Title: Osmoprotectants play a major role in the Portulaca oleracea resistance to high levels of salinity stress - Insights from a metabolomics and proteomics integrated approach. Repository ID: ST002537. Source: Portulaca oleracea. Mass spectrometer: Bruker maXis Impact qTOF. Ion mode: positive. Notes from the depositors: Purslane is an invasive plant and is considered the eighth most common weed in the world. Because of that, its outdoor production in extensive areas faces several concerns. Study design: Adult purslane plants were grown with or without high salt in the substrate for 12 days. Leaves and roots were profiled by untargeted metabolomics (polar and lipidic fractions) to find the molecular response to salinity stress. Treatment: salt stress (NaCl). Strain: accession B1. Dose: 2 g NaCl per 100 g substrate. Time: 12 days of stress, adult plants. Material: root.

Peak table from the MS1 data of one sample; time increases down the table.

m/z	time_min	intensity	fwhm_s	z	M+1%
389.3	0.07	2.1e3	2	-	-
415.4	0.08	2.5e3	2	-	-
427.4	0.08	2.3e3	1	-	-
365.2	0.08	2.3e3	2	-	-
358.3	0.08	2.2e3	3	-	-
344.3	0.08	2.2e3	2	-	-
360.3	0.08	2.1e3	3	-	-
557.5	0.08	2.1e3	3	-	-
326.2	0.08	2.0e3	4	-	-
1058.0	0.08	1.8e3	3	-	-
339.3	0.08	1.8e3	3	-	-
501.5	0.08	1.7e3	3	-	-
613.5	0.08	1.7e3	2	-	-
459.4	0.08	1.7e3	2	-	-
374.4	0.08	1.6e3	3	-	-
1579.9	0.08	1.6e3	2	-	-
967.1	0.08	1.6e3	3	-	-
1575.0	0.08	1.5e3	3	-	-
644.0	0.08	1.3e3	6	-	-
409.4	0.08	1.3e3	3	-	-
352.2	0.08	1.3e3	4	-	-
445.4	0.08	1.2e3	3	-	-
385.3	0.08	1.2e3	2	-	-
748.0	0.08	1.2e3	3	-	-
627.6	0.08	1.1e3	3	-	-
400.4	0.08	1.1e3	3	-	-
1311.9	0.08	1.0e3	3	-	-
511.5	0.08	9.0e2	2	-	-
311.2	0.09	2.4e3	3	-	-
958.8	0.09	2.3e3	3	-	-
586.4	0.09	2.3e3	3	-	-
542.4	0.09	2.2e3	2	-	-
916.7	0.09	2.0e3	2	-	-
311.2	0.09	2.0e3	3	-	-
340.4	0.09	1.9e3	2	-	-
782.6	0.09	1.9e3	2	1	50
339.3	0.09	1.8e3	3	-	-
424.4	0.09	1.7e3	2	-	-
340.3	0.09	1.6e3	2	-	-
458.3	0.09	1.4e3	2	-	-
328.2	0.09	1.3e3	3	-	-
408.3	0.09	1.2e3	2	-	-
524.6	0.09	1.2e3	2	-	-
1293.9	0.09	1.2e3	3	-	-
410.4	0.09	1.1e3	2	-	-
302.2	0.09	9.9e2	2	-	-
369.4	0.09	9.8e2	3	-	-
387.3	0.09	9.2e2	2	-	-
352.9	0.09	2.5e3	2	-	-
323.2	0.09	2.4e3	2	-	-
502.4	0.09	2.3e3	2	-	-
367.3	0.09	2.2e3	2	-	-
498.3	0.09	2.0e3	2	-	-
398.3	0.09	1.9e3	2	-	-
518.4	0.09	1.8e3	2	-	-
432.3	0.09	1.7e3	3	-	-
369.3	0.09	1.6e3	4	-	-
1329.9	0.09	1.4e3	2	-	-
872.7	0.09	1.4e3	2	-	-
311.2	0.09	1.3e3	3	-	-
536.6	0.09	1.1e3	2	-	-
612.6	0.09	8.8e2	2	-	-
850.7	0.09	8.2e2	3	-	-
315.1	0.10	2.4e3	3	-	-
1311.0	0.10	2.1e3	3	-	-
375.0	0.10	1.9e3	3	-	-
760.8	0.10	1.7e3	2	-	-
571.6	0.10	1.6e3	2	-	-
1267.0	0.10	1.3e3	3	-	-
385.4	0.10	1.2e3	2	-	-
896.8	0.10	1.2e3	3	-	-
443.4	0.10	1.2e3	3	-	-
367.3	0.10	8.9e2	2	-	-
599.6	0.11	2.3e3	3	-	-
399.4	0.11	2.3e3	2	-	-
476.4	0.11	1.9e3	2	-	-
415.4	0.11	1.8e3	2	-	-
934.6	0.11	1.7e3	4	1	62
427.4	0.11	1.5e3	2	-	-
487.4	0.11	1.5e3	4	-	-
392.4	0.11	1.2e3	2	-	-
782.7	0.11	9.9e2	3	-	-
386.3	0.11	9.9e2	3	-	-
1376.0	0.11	8.7e2	2	-	-
1222.3	0.12	1.7e3	2	-	-
311.3	0.12	1.5e3	4	-	-
1222.5	0.12	1.0e3	2	-	-
468.4	0.17	8.4e2	18	-	-
496.4	0.18	8.8e2	4	-	-
362.9	0.19	1.7e3	3	-	-
317.2	0.19	8.3e2	2	-	-
430.9	0.20	1.0e3	3	-	-
471.8	0.21	9.7e2	15	-	-
780.6	0.22	9.4e2	5	-	-
371.3	0.23	2.4e3	4	-	-
809.6	0.23	9.1e2	9	-	-
297.2	0.24	9.3e2	9	-	-
378.9	0.25	1.0e3	15	-	-
1523.0	0.26	2.6e3	5	-	-
495.8	0.26	8.5e2	19	-	-
327.2	0.27	1.5e3	14	-	-
453.8	0.27	1.0e3	3	-	-
523.9	0.28	9.6e2	10	-	-
371.3	0.29	2.4e3	3	-	-
362.9	0.29	1.2e3	3	-	-
758.9	0.29	9.8e2	8	-	-
353.3	0.29	9.1e2	10	-	-
305.3	0.30	1.2e3	4	-	-
372.9	0.30	1.1e3	17	-	-
322.0	0.31	1.1e3	17	-	-
323.2	0.32	2.1e3	7	-	-
430.9	0.33	9.4e2	8	-	-
430.2	0.34	2.0e3	44	1	41
327.2	0.34	1.6e3	7	-	-
359.3	0.34	9.4e2	4	-	-
490.9	0.35	8.4e2	8	-	-
362.9	0.37	1.7e3	5	-	-
307.3	0.39	1.0e3	2	-	-
323.3	0.39	8.4e2	5	-	-
356.9	0.39	2.0e3	43	-	-
362.9	0.39	1.9e3	16	-	-
285.0	0.40	1.9e3	8	-	-
353.3	0.40	1.1e3	13	-	-
305.3	0.42	8.3e2	17	-	-
301.1	0.43	2.0e3	6	-	-
317.3	0.43	9.1e2	29	-	-
287.2	0.44	1.1e3	12	-	-
295.3	0.44	2.5e3	4	-	-
485.3	0.45	2.3e3	41	-	-
291.2	0.45	9.8e2	6	-	-
295.9	0.45	9.0e2	15	-	-
301.1	0.46	1.6e3	5	-	-
327.1	0.46	1.2e3	3	-	-
310.9	0.47	2.0e3	28	-	-
297.3	0.47	8.8e2	10	-	-
329.2	0.48	2.2e3	23	-	-
323.2	0.48	1.9e3	10	-	-
457.3	0.48	1.8e3	47	-	-
430.9	0.48	1.1e3	15	-	-
327.0	0.48	1.0e3	11	-	-
490.9	0.49	9.4e2	13	-	-
315.2	0.49	9.8e2	8	-	-
295.3	0.50	2.4e3	4	-	-
751.5	0.50	9.3e2	7	-	-
523.9	0.51	9.2e2	23	-	-
301.1	0.54	2.0e3	7	-	-
468.4	0.54	1.0e3	9	-	-
371.3	0.54	2.2e3	2	-	-
323.1	0.55	1.9e3	3	-	-
490.9	0.55	9.4e2	13	-	-
372.3	0.55	9.3e2	23	-	-
307.2	0.56	2.1e3	20	-	-
327.2	0.57	2.1e3	8	-	-
291.3	0.58	9.7e2	7	-	-
495.8	0.58	8.4e2	9	-	-
438.4	0.59	8.8e2	29	-	-
604.8	0.59	9.5e2	20	-	-
315.2	0.60	9.3e2	8	-	-
287.2	0.60	8.3e2	4	-	-
371.3	0.61	2.2e3	5	-	-
623.0	0.62	2.2e3	16	-	-
471.8	0.62	2.0e3	5	-	-
489.8	0.62	1.9e3	4	-	-
293.2	0.62	1.5e3	14	-	-
482.4	0.63	9.3e2	19	-	-
301.1	0.64	1.8e3	7	-	-
506.9	0.65	8.2e2	15	-	-
378.9	0.66	1.0e3	24	-	-
960.0	0.67	1.3e3	17	-	-
371.3	0.69	2.5e3	9	-	-
307.2	0.69	2.0e3	9	-	-
362.9	0.69	1.2e3	4	-	-
295.3	0.70	2.2e3	14	-	-
327.2	0.70	1.7e3	9	-	-
441.3	0.70	1.3e3	52	-	-
623.0	0.71	1.7e3	6	-	-
306.9	0.71	1.0e3	23	-	-
323.1	0.72	2.3e3	11	-	-
430.9	0.73	1.1e3	8	-	-
867.6	0.73	8.9e2	8	-	-
758.9	0.73	8.6e2	15	-	-
301.1	0.74	1.5e3	5	-	-
362.9	0.75	1.6e3	11	-	-
587.4	0.75	8.5e2	5	-	-
424.9	0.76	1.1e3	14	-	-
720.2	0.76	9.6e2	11	-	-
372.9	0.76	9.5e2	25	-	-
285.0	0.77	1.8e3	6	-	-
372.3	0.78	8.7e2	17	-	-
323.1	0.78	2.3e3	5	-	-
490.9	0.79	9.8e2	8	-	-
623.0	0.80	1.6e3	11	-	-
371.3	0.81	2.2e3	3	-	-
299.9	0.81	1.1e3	35	-	-
700.8	0.81	8.9e2	11	-	-
373.9	0.83	1.2e3	25	-	-
430.9	0.83	9.3e2	3	-	-
295.3	0.83	1.8e3	7	-	-
371.3	0.85	2.4e3	4	-	-
310.9	0.85	1.8e3	7	-	-
